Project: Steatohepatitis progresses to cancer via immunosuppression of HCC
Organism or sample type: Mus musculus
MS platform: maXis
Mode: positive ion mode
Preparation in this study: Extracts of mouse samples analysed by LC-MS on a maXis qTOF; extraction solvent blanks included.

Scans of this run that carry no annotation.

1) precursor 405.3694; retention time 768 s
85.1027/5
139.9844/3
150.0783/3
173.0939/3
175.9734/4
210.0135/4
286.0173/3
394.1424/4
403.1007/2
403.3230/2
403.3619/9
405.3697/100

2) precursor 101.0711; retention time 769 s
98.0092/3
101.0710/100

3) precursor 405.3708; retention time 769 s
90.9719/4
111.0429/6
126.0797/1
140.0686/2
222.0256/2
225.0054/2
239.9862/3
295.1875/2
309.0743/2
362.1931/3
384.9872/3
387.3268/2
403.3376/4
403.3657/12
405.3722/100

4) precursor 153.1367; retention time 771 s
94.0657/7
97.0655/7
110.0678/9
153.1370/100

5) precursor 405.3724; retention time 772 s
80.9518/5
85.1068/9
90.9743/8
132.9859/7
177.0872/14
223.0870/8
238.9103/5
243.0215/5
270.9749/6
271.2036/4
356.9126/4
391.6942/11
403.0936/4
405.3728/100

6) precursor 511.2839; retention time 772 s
101.0223/10
142.9372/100
162.9359/7
164.9304/7
175.9566/5
183.9690/6
190.8768/6
200.1282/7
208.9157/6
226.2134/6
233.9772/6
254.0591/9
254.2489/6
256.2572/5
267.1985/6
285.3049/7
337.1756/5
469.3079/8
508.5427/30
509.3442/5
509.5376/9
511.2894/35

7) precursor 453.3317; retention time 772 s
187.0358/42
188.0391/5
205.0472/5
284.8147/4
409.7945/2
453.3317/100

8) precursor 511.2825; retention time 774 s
80.9033/5
133.1026/5
135.1166/5
142.9374/100
159.9897/5
160.9439/13
168.0070/6
189.0658/7
239.0500/5
340.7587/5
344.9894/5
381.3201/5
394.8022/5
445.2066/6
468.9055/5
491.8499/6
508.5396/13
508.5795/8
508.7959/5
509.5384/7
509.5707/6
511.2871/19

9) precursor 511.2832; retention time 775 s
98.0318/8
142.9382/100
160.9474/6
188.9091/5
206.9875/8
342.7451/4
348.7806/5
361.9001/5
381.8214/4
436.8466/6
508.5462/16
509.5353/11
511.2843/29

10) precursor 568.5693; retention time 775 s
114.1189/16
164.9206/35
192.9031/14
252.2732/20
270.2779/15
282.2725/40
282.2988/22
284.2957/30
298.2797/20
300.2930/62
310.3052/14
332.2576/16
413.3429/15
454.4156/16
523.4754/15
550.5575/21
554.5027/26
565.4979/14
565.5561/21
566.5541/31
566.6013/24
568.5617/100

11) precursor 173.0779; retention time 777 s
130.0508/9
134.9617/9
173.0777/100

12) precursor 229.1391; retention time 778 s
90.9779/9
99.0573/9
161.0160/6
163.9606/17
166.9790/8
181.9754/9
184.8540/10
184.8874/15
187.0542/5
189.1130/6
229.1387/100

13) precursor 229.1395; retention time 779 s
115.9607/3
118.9822/5
119.9738/3
120.9638/3
132.0703/3
134.9633/6
145.9201/7
162.9032/6
169.0842/10
182.8676/13
184.8850/7
184.9787/9
186.9786/4
211.1256/9
212.1146/8
218.0416/7
229.1400/100

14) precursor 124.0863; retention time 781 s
82.9469/1
124.0868/100

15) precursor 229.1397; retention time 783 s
117.9567/7
118.9652/7
119.9754/6
121.0767/5
125.0690/5
146.0954/8
148.0798/5
149.0691/8
163.9704/19
180.9139/4
181.9709/10
184.8862/7
189.1054/8
226.9974/5
229.1410/100

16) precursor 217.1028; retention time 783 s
80.9547/13
133.9032/7
133.9310/6
174.9574/6
192.9428/7
203.1457/7
217.1027/100

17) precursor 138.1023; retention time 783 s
116.9655/100

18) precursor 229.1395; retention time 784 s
83.0593/4
117.9544/3
117.9782/3
126.9569/4
129.9541/2
146.0718/5
150.0685/5
159.0101/4
181.9746/3
182.8945/3
183.9652/3
184.8879/6
186.9720/4
186.9845/4
188.9762/6
189.1105/6
210.0498/4
227.2150/2
229.1376/100

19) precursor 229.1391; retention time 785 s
119.9734/13
121.9733/4
142.9859/5
145.9528/3
161.9498/5
162.9964/4
163.8844/4
167.0581/4
172.0933/3
181.9743/5
182.8991/5
184.0879/5
184.8877/13
186.9857/6
187.9837/4
188.9055/4
190.0953/3
229.1392/100

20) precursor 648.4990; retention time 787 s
174.0908/7
202.1220/14
335.1546/6
336.1573/18
348.1572/18
349.1637/17
350.1715/22
351.1821/13
362.1720/10
364.1933/22
365.1878/8
404.2169/8
404.2368/7
614.4465/11
615.4642/46
616.4672/28
630.4924/100
631.4895/48
632.4698/21
633.4609/13
645.5087/24
648.5007/97

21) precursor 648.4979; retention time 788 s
164.9207/8
202.1232/27
254.9495/11
334.1510/9
348.1644/8
349.1678/35
350.1672/27
351.1840/9
353.1905/14
362.1753/12
363.1774/14
364.1932/15
404.2198/10
578.5093/11
614.4619/14
615.4686/56
616.4656/24
630.4879/85
631.4860/27
632.4911/18
645.4971/12
648.4979/100

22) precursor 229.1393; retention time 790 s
119.9764/9
128.9586/9
134.9981/7
140.9017/5
141.9811/8
145.0749/10
145.9531/16
149.0649/7
163.9617/6
172.0805/6
184.8892/15
184.9843/6
187.9797/10
188.9032/11
190.9037/8
202.8967/6
214.1145/8
229.1425/100

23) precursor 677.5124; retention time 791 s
142.9416/9
146.9136/6
264.8483/13
315.0071/6
337.1782/6
337.9443/7
369.3399/9
417.3289/10
435.2867/8
456.1583/6
511.2848/10
512.2843/7
512.6896/6
534.5101/8
534.5443/6
575.5340/6
612.9092/6
673.4841/6
674.5347/13
675.5020/14
675.5394/26
677.5037/100

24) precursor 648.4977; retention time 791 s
101.1019/15
202.1146/14
208.1291/16
232.9043/18
264.8386/24
336.1637/14
349.1659/65
350.1716/37
351.1809/15
364.1917/36
569.1943/14
578.5034/26
614.4689/17
615.4703/43
616.4655/17
630.4827/88
631.4972/26
632.4728/24
645.4777/14
645.5088/17
646.4904/39
648.4971/100

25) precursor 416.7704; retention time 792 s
80.9481/36
82.9442/38
135.0884/23
138.0680/16
151.0717/100
152.0785/22
162.9059/15
190.9034/38
223.8781/27
261.0782/7
277.9735/10
375.3123/13
409.1158/19
415.1984/16

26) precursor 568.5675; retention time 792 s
163.9080/8
164.9191/16
200.8970/9
240.2634/9
260.0707/9
270.2799/11
280.2657/9
282.2720/31
282.3141/22
300.2852/27
309.2839/9
328.3185/10
438.3477/64
439.3519/14
508.9896/9
510.5527/9
550.5485/10
565.4520/11
566.4763/15
566.5475/39
566.6181/23
568.5718/100

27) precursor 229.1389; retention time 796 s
121.9725/6
123.1175/8
126.0196/7
141.9806/6
142.9907/16
144.1447/8
183.9727/6
184.8875/16
186.9775/6
187.0973/5
189.1145/9
202.9002/8
210.0753/5
212.0847/7
229.1378/100

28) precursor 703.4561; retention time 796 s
101.0734/4
129.0534/3
216.1785/3
235.1692/4
289.1287/3
293.9110/3
298.0741/3
339.0026/4
371.0744/4
372.0887/3
431.2808/3
479.3657/4
535.0023/3
561.4864/8
564.5059/4
662.2076/3
699.4648/3
700.2592/6
700.5270/8
701.4329/5
701.5224/10
703.4507/100

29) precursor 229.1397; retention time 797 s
142.9978/5
164.9716/6
184.8898/20
186.9874/9
188.9792/12
189.1124/11
211.1187/5
227.0172/5
229.1389/100

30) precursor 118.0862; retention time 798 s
100.0685/6
101.0593/6
118.0858/100
